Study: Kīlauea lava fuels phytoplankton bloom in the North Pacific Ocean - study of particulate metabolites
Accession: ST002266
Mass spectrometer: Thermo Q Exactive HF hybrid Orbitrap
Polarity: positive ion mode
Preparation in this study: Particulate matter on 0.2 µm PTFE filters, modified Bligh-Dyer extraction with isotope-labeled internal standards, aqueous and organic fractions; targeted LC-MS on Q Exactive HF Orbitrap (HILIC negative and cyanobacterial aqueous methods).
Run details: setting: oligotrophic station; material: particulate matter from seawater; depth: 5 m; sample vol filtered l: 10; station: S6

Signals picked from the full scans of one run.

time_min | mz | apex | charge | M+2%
1.67 | 121.0650 | 3.3e4 | - | -
1.67 | 314.1809 | 1.7e5 | - | -
1.67 | 319.1363 | 1.5e5 | - | -
1.67 | 200.9911 | 6.2e4 | - | -
1.67 | 297.1543 | 6.1e4 | - | -
1.67 | 160.0226 | 5.9e4 | - | -
1.68 | 278.9009 | 3.2e4 | - | -
1.69 | 213.1096 | 7.8e4 | - | -
1.69 | 94.5461 | 2.4e5 | - | -
1.69 | 122.0602 | 1.3e5 | - | -
1.69 | 302.1961 | 1.0e5 | - | -
1.69 | 112.0760 | 4.0e4 | - | -
1.70 | 267.1338 | 6.0e4 | - | -
1.70 | 192.1382 | 3.7e4 | - | -
1.70 | 99.0141 | 7.6e4 | - | -
1.71 | 110.5220 | 1.7e5 | - | -
1.71 | 141.9835 | 9.0e4 | - | -
1.71 | 196.1159 | 7.1e4 | - | -
1.71 | 197.1222 | 6.7e4 | - | -
1.71 | 195.1097 | 3.4e4 | - | -
1.72 | 180.9897 | 7.6e4 | - | -
1.72 | 245.1359 | 7.1e4 | - | -
1.72 | 180.5746 | 6.0e4 | - | -
1.72 | 173.9594 | 4.2e4 | - | -
1.72 | 128.0707 | 3.3e4 | - | -
1.73 | 160.0225 | 4.8e4 | - | -
1.73 | 179.0637 | 3.7e4 | - | -
1.74 | 111.5221 | 5.3e4 | - | -
1.74 | 429.2709 | 9.3e4 | - | -
1.74 | 223.0967 | 8.2e4 | - | -
1.75 | 328.1601 | 4.4e4 | - | -
1.76 | 281.1495 | 7.3e4 | - | -
1.76 | 140.0682 | 6.8e4 | - | -
1.76 | 230.1400 | 4.0e4 | - | -
1.76 | 215.1253 | 7.2e5 | 1 | -
1.76 | 114.0736 | 4.7e5 | - | -
1.76 | 238.2012 | 4.1e4 | - | -
1.77 | 270.1335 | 7.1e4 | - | -
1.77 | 200.9911 | 6.1e4 | - | -
1.77 | 134.0635 | 4.6e4 | - | -
1.77 | 193.1435 | 9.8e4 | - | -
1.79 | 130.9665 | 3.2e5 | - | -
1.79 | 172.9958 | 4.4e4 | - | -
1.79 | 295.1288 | 1.4e5 | - | -
1.80 | 158.1539 | 3.8e4 | - | -
1.80 | 90.5074 | 3.7e4 | - | -
1.81 | 99.0140 | 7.7e4 | - | -
1.81 | 222.6287 | 5.9e4 | - | -
1.81 | 215.9833 | 3.3e4 | - | -
1.82 | 141.9835 | 9.6e4 | - | -
1.82 | 228.1230 | 6.1e4 | - | -
1.82 | 160.0227 | 5.3e4 | - | -
1.82 | 276.9130 | 3.7e4 | - | -
1.82 | 185.1172 | 3.3e4 | - | -
1.83 | 180.5746 | 5.7e4 | - | -
1.83 | 133.9269 | 3.8e4 | - | -
1.84 | 279.1373 | 3.5e4 | - | -
1.85 | 222.6299 | 4.5e4 | - | -
1.86 | 94.5463 | 2.3e5 | - | -
1.86 | 111.5219 | 4.4e4 | - | -
1.87 | 160.0227 | 5.3e4 | - | -
1.87 | 226.0531 | 1.5e5 | - | -
1.87 | 113.0170 | 4.2e4 | - | -
1.88 | 385.1104 | 2.0e5 | - | -
1.88 | 160.0226 | 7.0e4 | - | -
1.88 | 407.0923 | 6.2e4 | - | -
1.88 | 222.6301 | 4.9e4 | - | -
1.88 | 111.5216 | 4.7e4 | - | -
1.89 | 259.0999 | 9.5e4 | - | -
1.89 | 172.9957 | 4.4e4 | - | -
1.90 | 110.5220 | 1.8e5 | - | -
1.90 | 200.9912 | 6.1e4 | - | -
1.90 | 211.0616 | 4.7e4 | - | -
1.90 | 184.4855 | 3.7e4 | - | -
1.90 | 173.9588 | 3.5e4 | - | -
1.90 | 116.1436 | 3.3e4 | - | -
1.90 | 230.6600 | 3.9e4 | - | -
1.91 | 99.0140 | 7.0e4 | - | -
1.91 | 111.5220 | 5.0e4 | - | -
1.92 | 153.0546 | 4.3e4 | - | -
1.92 | 213.2837 | 3.4e4 | - | -
1.92 | 331.9159 | 3.4e4 | - | -
1.93 | 99.5127 | 2.7e5 | - | -
1.93 | 147.0663 | 4.1e4 | - | -
1.93 | 112.5199 | 3.4e4 | - | -
1.93 | 207.1096 | 3.3e4 | - | -
1.94 | 209.1194 | 1.0e5 | - | -
1.94 | 192.0928 | 9.9e4 | - | -
1.94 | 146.0600 | 8.1e4 | - | -
1.94 | 227.0791 | 8.1e4 | - | -
1.94 | 99.0141 | 7.2e4 | - | -
1.94 | 144.0808 | 6.0e4 | - | -
1.94 | 230.0980 | 5.4e4 | - | -
1.94 | 159.0916 | 4.5e4 | - | -
1.94 | 214.1152 | 3.9e4 | - | -
1.94 | 100.0332 | 3.8e4 | - | -
1.95 | 183.1016 | 9.5e4 | - | -
1.95 | 172.9959 | 4.3e4 | - | -
1.95 | 130.0652 | 4.2e4 | - | -
1.95 | 129.0525 | 3.7e4 | - | -
1.95 | 132.0808 | 3.4e4 | - | -
1.96 | 227.1752 | 3.8e4 | - | -
1.96 | 173.9580 | 3.5e4 | - | -
1.97 | 160.0228 | 8.1e4 | - | -
1.97 | 148.1120 | 4.5e4 | - | -
1.97 | 228.2322 | 3.8e4 | - | -
1.97 | 341.1015 | 3.6e4 | - | -
1.97 | 157.0472 | 3.5e4 | - | -
1.97 | 163.0753 | 3.5e4 | - | -
1.97 | 121.1014 | 3.4e4 | - | -
1.98 | 100.5104 | 1.0e5 | - | -
1.98 | 252.0455 | 4.8e4 | - | -
1.98 | 186.1852 | 3.3e4 | - | -
1.98 | 216.0959 | 1.3e5 | - | -
1.98 | 298.0420 | 4.0e4 | - | -
1.99 | 141.9835 | 1.0e5 | - | -
1.99 | 159.9618 | 4.8e4 | - | -
1.99 | 181.1223 | 3.7e4 | - | -
1.99 | 171.9594 | 3.3e4 | - | -
1.99 | 97.5148 | 7.7e4 | - | -
1.99 | 111.5221 | 5.2e4 | - | -
2.00 | 111.0205 | 5.7e5 | - | -
2.00 | 180.5745 | 5.9e4 | - | -
2.00 | 108.5179 | 4.7e4 | - | -
2.00 | 169.0658 | 3.4e4 | - | -
2.01 | 99.0141 | 7.3e4 | - | -
2.02 | 193.0131 | 4.9e4 | - | -
2.02 | 246.1699 | 4.1e4 | - | -
2.02 | 151.9785 | 4.0e4 | - | -
2.02 | 161.0961 | 3.8e4 | - | -
2.02 | 264.0469 | 3.5e4 | - | -
2.02 | 159.5596 | 3.3e4 | - | -
2.02 | 159.9647 | 6.3e4 | - | -
2.03 | 131.9743 | 8.4e5 | - | -
2.03 | 148.9770 | 6.1e5 | - | -
2.03 | 216.0959 | 1.6e5 | - | -
2.03 | 146.9613 | 1.4e5 | - | -
2.03 | 316.0526 | 5.7e4 | - | -
2.03 | 220.0507 | 5.4e4 | - | -
2.03 | 169.5636 | 4.6e4 | - | -
2.03 | 238.0673 | 4.3e4 | - | -
2.03 | 223.0634 | 3.8e4 | - | -
2.03 | 111.9686 | 1.6e5 | - | -
2.03 | 214.1148 | 4.6e4 | - | -
2.03 | 104.0090 | 3.3e4 | - | -
2.04 | 135.9454 | 3.5e4 | - | -
2.04 | 90.5074 | 3.3e4 | - | -
2.04 | 141.9835 | 9.6e4 | - | -
2.05 | 236.9852 | 1.0e5 | - | -
2.05 | 167.0338 | 6.2e4 | - | -
2.05 | 210.9976 | 4.4e4 | - | -
2.05 | 150.0852 | 2.0e5 | 1 | -
2.05 | 168.0957 | 1.8e5 | - | -
2.05 | 216.0946 | 1.5e5 | - | -
2.05 | 190.0776 | 6.1e4 | - | -
2.05 | 246.0073 | 4.2e4 | - | -
2.05 | 189.0159 | 3.3e4 | - | -
2.05 | 147.5398 | 3.3e4 | - | -
2.06 | 173.9586 | 3.7e4 | - | -
2.06 | 195.1016 | 3.5e4 | - | -
2.07 | 111.5218 | 6.1e4 | - | -
2.07 | 165.0458 | 3.5e4 | - | -
2.07 | 180.5747 | 6.6e4 | - | -
2.07 | 169.0859 | 5.0e4 | - | -
2.07 | 140.5337 | 3.4e4 | - | -
2.07 | 245.9154 | 3.4e4 | - | -
2.08 | 213.2837 | 4.3e4 | - | -
2.08 | 293.9993 | 4.0e4 | - | -
2.08 | 121.0282 | 3.3e4 | - | -
2.08 | 303.8837 | 2.3e5 | - | -
2.08 | 113.0170 | 3.7e4 | - | -
2.08 | 184.9609 | 3.7e4 | - | -
2.09 | 216.0957 | 1.4e5 | - | -
2.09 | 174.9566 | 1.2e5 | - | -
2.09 | 214.0636 | 4.8e4 | - | -
2.09 | 327.2013 | 8.2e5 | 1 | -
2.09 | 372.2592 | 3.4e5 | 1 | -
2.09 | 184.9855 | 1.8e5 | - | -
2.09 | 99.0141 | 1.0e5 | - | -
2.09 | 223.0965 | 9.8e4 | - | -
2.09 | 172.9963 | 4.1e4 | - | -
2.10 | 349.1832 | 8.5e5 | 1 | -
2.10 | 365.1573 | 6.1e4 | - | -
2.10 | 126.0055 | 3.3e4 | - | -
2.10 | 116.9722 | 9.1e4 | - | -
2.11 | 204.9668 | 8.6e4 | - | -
2.11 | 192.8453 | 3.4e4 | - | -
2.11 | 306.8517 | 3.4e4 | - | -
2.11 | 95.5460 | 3.3e4 | - | -
2.11 | 298.0968 | 1.4e5 | - | -
2.11 | 124.0871 | 3.4e4 | - | -
2.12 | 122.0194 | 4.0e5 | - | -
2.12 | 314.0917 | 1.1e5 | - | -
2.12 | 115.0950 | 3.4e4 | - | -
2.12 | 278.8903 | 3.3e4 | - | -
2.13 | 404.2490 | 7.2e4 | - | -
2.13 | 183.0628 | 4.3e4 | - | -
2.13 | 151.0753 | 3.9e4 | - | -
2.14 | 160.0228 | 6.4e4 | - | -
2.14 | 136.0757 | 4.6e4 | - | -
